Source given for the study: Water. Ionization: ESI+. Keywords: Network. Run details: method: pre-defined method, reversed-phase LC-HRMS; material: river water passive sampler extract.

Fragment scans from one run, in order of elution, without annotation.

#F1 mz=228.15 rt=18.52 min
157.0995 ... 591, 119.0850 ... 453, 119.0804 ... 431, 95.0852 ... 436, 93.0687 ... 748, 91.0511 ... 686, 79.0521 ... 565, 77.0369 ... 708, 57.0671 ... 999, 55.0533 ... 927

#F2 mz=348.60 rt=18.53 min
340.3609 ... 558, 340.3505 ... 626, 335.1237 ... 440, 327.0826 ... 386, 210.1085 ... 999, 164.9205 ... 450, 105.0670 ... 526, 98.9846 ... 328, 98.9791 ... 340, 73.0437 ... 337

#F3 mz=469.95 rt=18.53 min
459.1845 ... 814, 448.2734 ... 536, 443.2053 ... 635, 443.1846 ... 730, 180.8927 ... 461, 164.9151 ... 999, 142.9355 ... 836

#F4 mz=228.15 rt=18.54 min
131.0812 ... 572, 105.0670 ... 725, 93.0674 ... 999, 91.0538 ... 700, 91.0511 ... 829, 81.0681 ... 588, 77.0381 ... 672, 67.0530 ... 572, 57.0682 ... 875, 55.0523 ... 851

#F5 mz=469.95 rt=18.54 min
459.1816 ... 659, 459.1726 ... 995, 459.1666 ... 709, 443.1995 ... 836, 443.1877 ... 661, 283.2656 ... 656, 283.2608 ... 681, 164.9241 ... 707, 164.9169 ... 999, 142.9372 ... 999

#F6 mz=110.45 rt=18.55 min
91.0524 ... 200, 80.9720 ... 149, 79.0534 ... 137, 77.0369 ... 177, 67.0530 ... 163, 65.0372 ... 230, 62.9273 ... 388, 59.0718 ... 280, 58.0641 ... 999, 55.0523 ... 169

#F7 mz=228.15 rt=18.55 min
95.0839 ... 753, 93.0674 ... 999, 91.0524 ... 840, 81.0681 ... 593, 79.0521 ... 556, 77.0394 ... 614, 77.0369 ... 882, 57.0693 ... 802, 55.0544 ... 630, 55.0523 ... 903

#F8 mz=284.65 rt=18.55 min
279.0920 ... 696, 266.9958 ... 955, 250.9647 ... 648, 201.0436 ... 957, 164.9151 ... 585, 149.0174 ... 765, 121.0987 ... 734, 95.0839 ... 659, 60.0805 ... 602, 57.0703 ... 999

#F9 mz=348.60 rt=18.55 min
340.3609 ... 537, 340.3506 ... 534, 335.1264 ... 352, 331.2188 ... 360, 210.1208 ... 366, 210.1126 ... 854, 210.1065 ... 999, 210.1025 ... 462, 164.9151 ... 341, 105.0670 ... 370

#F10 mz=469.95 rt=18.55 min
461.1752 ... 378, 459.1816 ... 699, 453.2956 ... 452, 443.2025 ... 796, 180.8927 ... 633, 164.9169 ... 999, 142.9389 ... 441

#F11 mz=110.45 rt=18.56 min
93.0445 ... 153, 91.0525 ... 212, 80.9734 ... 164, 79.0522 ... 155, 77.0369 ... 196, 65.0372 ... 276, 62.9274 ... 430, 59.0718 ... 285, 58.0641 ... 999, 55.0534 ... 208

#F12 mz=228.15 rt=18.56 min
105.0671 ... 592, 95.0826 ... 546, 93.0702 ... 758, 93.0675 ... 792, 91.0525 ... 839, 81.0694 ... 594, 79.0509 ... 577, 77.0369 ... 868, 57.0683 ... 942, 55.0534 ... 999

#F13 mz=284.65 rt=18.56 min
282.2201 ... 571, 279.0946 ... 567, 279.0876 ... 836, 201.0478 ... 530, 201.0418 ... 773, 164.9153 ... 731, 149.0227 ... 997, 81.0694 ... 473, 71.0858 ... 446, 57.0683 ... 999

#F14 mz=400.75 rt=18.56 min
392.3143 ... 297, 385.2395 ... 298, 324.3316 ... 301, 324.3266 ... 317, 324.3190 ... 324, 283.2658 ... 590, 283.2611 ... 999, 283.2516 ... 436, 164.9261 ... 334, 164.9225 ... 498

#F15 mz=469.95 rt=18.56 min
459.1820 ... 721, 459.1640 ... 457, 449.2612 ... 402, 443.2058 ... 785, 283.2563 ... 396, 164.9171 ... 999

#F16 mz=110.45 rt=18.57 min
93.0431 ... 160, 91.0525 ... 212, 79.0522 ... 169, 77.0357 ... 165, 67.0531 ... 175, 65.0372 ... 220, 62.9274 ... 326, 59.0718 ... 216, 58.0641 ... 999, 55.0534 ... 247

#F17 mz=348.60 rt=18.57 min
340.3664 ... 490, 340.3612 ... 617, 340.3509 ... 585, 335.1241 ... 415, 324.3240 ... 377, 210.1149 ... 767, 210.1108 ... 991, 210.1067 ... 999, 164.9171 ... 335, 105.0671 ... 405

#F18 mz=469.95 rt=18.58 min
460.1903 ... 555, 459.1730 ... 955, 455.3127 ... 426, 443.2028 ... 999, 357.1992 ... 633, 180.8910 ... 536, 164.9207 ... 988, 142.9357 ... 514

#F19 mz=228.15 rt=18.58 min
215.1236 ... 548, 105.0685 ... 732, 93.0675 ... 794, 91.0538 ... 692, 79.0521 ... 690, 77.0369 ... 871, 57.0693 ... 880, 57.0672 ... 999, 55.0544 ... 800, 55.0523 ... 869

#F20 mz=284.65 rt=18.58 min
279.0875 ... 632, 201.0477 ... 999, 164.9170 ... 393, 149.0209 ... 940, 135.0796 ... 395, 109.1010 ... 463, 107.0825 ... 435, 81.0694 ... 556, 57.0682 ... 598, 55.0534 ... 361

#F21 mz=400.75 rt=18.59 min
385.2476 ... 350, 385.2366 ... 842, 385.2283 ... 492, 324.3264 ... 348, 324.3214 ... 418, 324.3163 ... 423, 283.2657 ... 999, 283.2610 ... 885, 164.9206 ... 620, 164.9170 ... 748

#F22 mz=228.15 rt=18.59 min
105.0685 ... 601, 93.0688 ... 925, 91.0538 ... 671, 91.0511 ... 674, 81.0681 ... 587, 79.0546 ... 729, 77.0369 ... 810, 57.0714 ... 651, 57.0682 ... 990, 55.0534 ... 999

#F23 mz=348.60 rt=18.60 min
340.3637 ... 358, 340.3559 ... 444, 335.1240 ... 350, 210.1107 ... 999, 210.1046 ... 769, 164.9206 ... 443, 164.9170 ... 408, 109.0995 ... 408, 105.0671 ... 472, 98.9819 ... 805

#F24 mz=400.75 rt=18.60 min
385.2448 ... 412, 385.2310 ... 788, 385.2228 ... 400, 324.3315 ... 319, 324.3264 ... 472, 324.3188 ... 437, 283.2610 ... 999, 164.9224 ... 366, 164.9188 ... 417, 164.9152 ... 343

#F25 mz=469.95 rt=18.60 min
459.1879 ... 375, 459.1788 ... 999, 459.1728 ... 456, 459.1668 ... 541, 443.2411 ... 380, 443.2144 ... 371, 443.2026 ... 477, 443.1967 ... 443, 357.2070 ... 330, 164.9170 ... 712

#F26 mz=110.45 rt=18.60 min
91.0524 ... 159, 80.9720 ... 150, 79.0508 ... 112, 77.0369 ... 141, 67.0530 ... 116, 65.0360 ... 194, 62.9273 ... 316, 59.0728 ... 239, 58.0640 ... 999, 55.0533 ... 182

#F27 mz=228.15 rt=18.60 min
111.0420 ... 518, 105.0670 ... 705, 95.0839 ... 535, 93.0687 ... 859, 91.0524 ... 838, 81.0680 ... 638, 79.0521 ... 576, 77.0381 ... 709, 57.0692 ... 999, 55.0523 ... 878

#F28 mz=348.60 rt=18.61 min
340.3686 ... 289, 340.3582 ... 407, 340.3505 ... 303, 335.1263 ... 295, 327.0801 ... 359, 327.0724 ... 281, 210.1166 ... 351, 210.1065 ... 999, 164.9223 ... 323, 98.9805 ... 278

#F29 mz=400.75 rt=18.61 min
399.1725 ... 390, 385.2363 ... 913, 385.2308 ... 799, 385.2253 ... 502, 324.3287 ... 481, 324.3236 ... 577, 283.2679 ... 869, 283.2631 ... 999, 164.9223 ... 453, 164.9169 ... 388

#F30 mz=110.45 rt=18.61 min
91.0551 ... 173, 91.0524 ... 199, 80.9720 ... 137, 77.0381 ... 168, 65.0372 ... 222, 62.9273 ... 395, 59.0739 ... 174, 59.0718 ... 245, 58.0640 ... 999, 55.0523 ... 180

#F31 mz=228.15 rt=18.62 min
133.0979 ... 476, 107.0476 ... 476, 93.0701 ... 632, 93.0674 ... 955, 91.0551 ... 598, 91.0524 ... 817, 79.0533 ... 879, 77.0381 ... 943, 57.0692 ... 999, 55.0533 ... 991

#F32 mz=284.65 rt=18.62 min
279.0966 ... 445, 279.0896 ... 664, 266.9934 ... 429, 201.0535 ... 447, 201.0495 ... 448, 201.0435 ... 666, 121.1002 ... 547, 60.0794 ... 445, 57.0703 ... 621, 57.0682 ... 999

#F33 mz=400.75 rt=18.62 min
385.2418 ... 605, 385.2335 ... 999, 324.3287 ... 380, 324.3211 ... 421, 283.2726 ... 369, 283.2607 ... 899, 283.2560 ... 549, 164.9295 ... 263, 164.9205 ... 372, 164.9169 ... 350

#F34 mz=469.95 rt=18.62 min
461.1781 ... 365, 459.1695 ... 698, 448.2733 ... 339, 443.2112 ... 556, 443.1905 ... 552, 441.2716 ... 355, 357.2041 ... 428, 306.8535 ... 347, 180.8946 ... 592, 164.9187 ... 999

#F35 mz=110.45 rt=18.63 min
93.0444 ... 148, 91.0524 ... 208, 80.9720 ... 224, 77.0356 ... 160, 65.0372 ... 241, 62.9273 ... 417, 59.0718 ... 322, 58.0641 ... 999, 55.0534 ... 195, 51.0219 ... 150

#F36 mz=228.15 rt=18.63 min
93.0688 ... 860, 91.0524 ... 928, 79.0521 ... 477, 77.0393 ... 474, 77.0369 ... 675, 69.0681 ... 526, 58.0651 ... 552, 57.0671 ... 999, 55.0544 ... 610, 55.0523 ... 780

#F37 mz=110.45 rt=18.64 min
93.0430 ... 165, 91.0524 ... 197, 80.9720 ... 155, 77.0369 ... 180, 67.0530 ... 149, 65.0372 ... 274, 62.9285 ... 328, 59.0718 ... 280, 58.0641 ... 999, 55.0523 ... 243

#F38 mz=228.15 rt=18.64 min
107.0854 ... 429, 95.0839 ... 559, 93.0688 ... 601, 93.0660 ... 633, 91.0511 ... 497, 79.0533 ... 687, 77.0356 ... 638, 67.0530 ... 457, 57.0682 ... 999, 55.0534 ... 757

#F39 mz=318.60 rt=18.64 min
315.2315 ... 703, 315.2265 ... 573, 312.3668 ... 615, 312.3618 ... 610, 312.3568 ... 666, 161.0976 ... 675, 161.0922 ... 818, 152.0608 ... 580, 98.9833 ... 631, 98.9805 ... 999

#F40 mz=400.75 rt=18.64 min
399.2118 ... 204, 399.1781 ... 220, 391.2275 ... 260, 385.2363 ... 745, 324.3262 ... 522, 284.2658 ... 250, 283.2608 ... 999, 164.9205 ... 429, 109.1024 ... 171, 73.0449 ... 242

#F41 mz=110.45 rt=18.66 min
93.0430 ... 154, 91.0538 ... 178, 91.0511 ... 182, 77.0369 ... 191, 67.0530 ... 150, 65.0372 ... 273, 62.9285 ... 403, 59.0718 ... 324, 58.0641 ... 999, 55.0533 ... 187

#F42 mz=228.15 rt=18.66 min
105.0670 ... 584, 93.0701 ... 708, 93.0674 ... 772, 91.0524 ... 627, 79.0546 ... 600, 79.0521 ... 654, 77.0369 ... 816, 57.0693 ... 999, 55.0533 ... 875, 55.0513 ... 990

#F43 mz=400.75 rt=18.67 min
399.1837 ... 307, 391.2330 ... 241, 386.2399 ... 285, 385.2336 ... 720, 325.3332 ... 201, 324.3363 ... 366, 284.2658 ... 304, 283.2608 ... 999, 180.8889 ... 213, 164.9205 ... 451

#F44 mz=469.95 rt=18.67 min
459.1936 ... 407, 459.1846 ... 674, 459.1755 ... 690, 459.1695 ... 999, 459.1635 ... 545, 457.2884 ... 462, 443.2083 ... 576, 443.1817 ... 391, 164.9205 ... 768, 164.9169 ... 684

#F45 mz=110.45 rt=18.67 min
93.0431 ... 159, 91.0525 ... 233, 80.9708 ... 153, 77.0381 ... 170, 65.0372 ... 268, 62.9274 ... 371, 59.0729 ... 247, 59.0707 ... 260, 58.0630 ... 999, 55.0523 ... 213

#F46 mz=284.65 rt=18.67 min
279.0945 ... 786, 201.0417 ... 999, 164.9206 ... 445, 164.9152 ... 487, 149.0243 ... 700, 149.0191 ... 701, 107.0840 ... 538, 81.0719 ... 480, 81.0668 ... 445, 57.0672 ... 525

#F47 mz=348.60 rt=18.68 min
340.3662 ... 227, 340.3610 ... 241, 338.3362 ... 276, 335.1239 ... 284, 327.0777 ... 233, 210.1147 ... 440, 210.1086 ... 999, 210.0984 ... 275, 164.9206 ... 229, 98.9819 ... 451

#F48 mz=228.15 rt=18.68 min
133.0996 ... 627, 119.0835 ... 541, 95.0839 ... 614, 93.0674 ... 999, 91.0538 ... 687, 79.0534 ... 512, 77.0381 ... 689, 57.0703 ... 589, 57.0672 ... 943, 55.0534 ... 870

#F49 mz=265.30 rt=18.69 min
257.2663 ... 315, 256.2990 ... 358, 256.2720 ... 434, 256.2675 ... 624, 256.2608 ... 979, 255.1720 ... 999, 240.1533 ... 323, 211.1089 ... 340, 105.0685 ... 375, 57.0682 ... 480

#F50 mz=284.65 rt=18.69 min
279.0851 ... 525, 279.0804 ... 462, 201.0437 ... 686, 164.9206 ... 471, 149.0209 ... 999, 149.0157 ... 516, 95.0839 ... 542, 67.0519 ... 517, 57.0693 ... 814, 57.0672 ... 613

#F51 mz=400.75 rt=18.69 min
391.2415 ... 286, 385.2337 ... 367, 325.3308 ... 226, 324.3238 ... 395, 284.2659 ... 231, 283.2609 ... 999, 186.9140 ... 189, 186.9064 ... 166, 164.9206 ... 453, 109.0980 ... 181

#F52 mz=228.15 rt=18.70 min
95.0839 ... 686, 93.0687 ... 800, 93.0660 ... 827, 91.0537 ... 757, 79.0546 ... 600, 79.0521 ... 597, 77.0368 ... 766, 67.0530 ... 598, 57.0682 ... 995, 55.0533 ... 999

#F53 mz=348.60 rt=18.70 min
340.3608 ... 330, 340.3556 ... 308, 210.1125 ... 621, 210.1064 ... 999, 164.9241 ... 274, 164.9205 ... 294, 164.9151 ... 329, 133.0995 ... 284, 98.9804 ... 287, 81.0668 ... 272

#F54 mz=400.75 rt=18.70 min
391.2468 ... 224, 386.2371 ... 364, 385.2886 ... 181, 385.2362 ... 223, 327.0724 ... 161, 324.3186 ... 355, 284.2610 ... 173, 283.2607 ... 999, 180.8983 ... 163, 164.9169 ... 461

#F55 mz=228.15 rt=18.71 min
215.1254 ... 569, 105.0699 ... 631, 93.0714 ... 747, 93.0660 ... 777, 91.0551 ... 522, 91.0511 ... 817, 77.0393 ... 686, 57.0692 ... 921, 57.0671 ... 780, 55.0544 ... 999

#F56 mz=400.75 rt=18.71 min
391.2385 ... 291, 385.2362 ... 290, 383.3099 ... 259, 324.3287 ... 444, 311.2933 ... 233, 284.2634 ... 234, 283.2654 ... 999, 180.8945 ... 269, 164.9187 ... 455, 109.1024 ... 235

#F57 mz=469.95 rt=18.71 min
467.3212 ... 346, 459.1815 ... 999, 457.2853 ... 354, 455.3091 ... 415, 449.2755 ... 392, 448.2762 ... 434, 448.2614 ... 387, 443.2052 ... 873, 180.8964 ... 442, 164.9169 ... 892

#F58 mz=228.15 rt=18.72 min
105.0699 ... 841, 105.0670 ... 636, 93.0714 ... 774, 93.0687 ... 983, 91.0511 ... 889, 81.0680 ... 658, 79.0521 ... 863, 77.0356 ... 650, 57.0682 ... 999, 55.0533 ... 864

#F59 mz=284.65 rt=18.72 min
279.0919 ... 872, 279.0872 ... 834, 201.0475 ... 944, 201.0415 ... 684, 133.0963 ... 575, 109.0994 ... 570, 105.0684 ... 564, 57.0703 ... 744, 57.0682 ... 999, 55.0533 ... 588

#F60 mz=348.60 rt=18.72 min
340.3660 ... 250, 340.3608 ... 280, 335.1160 ... 250, 328.0786 ... 266, 327.0750 ... 375, 210.1085 ... 999, 210.1003 ... 326, 203.0509 ... 246, 192.0987 ... 287, 192.0928 ... 276
